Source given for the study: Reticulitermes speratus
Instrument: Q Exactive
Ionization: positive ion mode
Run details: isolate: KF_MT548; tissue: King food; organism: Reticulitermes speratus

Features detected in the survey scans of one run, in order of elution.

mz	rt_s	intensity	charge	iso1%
239.1278	3145	2.7e4	-	-
304.2821	3146	3.5e4	-	-
389.0954	3148	2.4e4	-	-
304.2249	3151	5.6e4	-	-
249.2061	3151	5.2e4	-	-
335.2210	3151	2.4e4	-	-
400.3058	3151	2.1e4	-	-
304.1975	3152	8.4e4	-	-
304.1863	3152	6.4e4	-	-
330.0084	3152	5.4e4	-	-
260.1493	3152	5.2e4	-	-
287.2735	3152	2.6e4	-	-
698.2556	3152	2.6e4	-	-
270.2139	3152	2.1e4	-	-
304.3054	3154	9.0e4	1	22
305.2688	3154	3.5e4	-	-
257.2109	3154	3.1e4	-	-
330.2640	3158	2.3e4	-	-
287.1709	3158	2.3e4	-	-
264.1441	3160	2.2e4	-	-
259.1538	3162	2.2e4	-	-
258.1703	3162	2.2e4	-	-
305.2687	3163	3.7e4	-	-
478.1782	3163	2.2e4	-	-
249.1848	3167	4.6e4	-	-
287.2083	3167	3.6e4	-	-
374.2905	3167	2.1e4	-	-
304.3014	3168	8.7e4	-	-
270.2066	3168	2.4e4	-	-
265.2161	3169	3.2e4	-	-
252.1231	3169	2.3e4	-	-
763.2185	3171	2.9e4	-	-
230.1388	3171	2.4e4	-	-
228.1959	3174	5.6e4	-	-
256.2632	3174	2.2e4	-	-
269.1380	3174	2.2e4	-	-
304.2249	3175	5.7e4	-	-
271.2267	3175	3.2e4	-	-
274.1650	3175	2.1e4	-	-
304.2821	3179	4.5e4	-	-
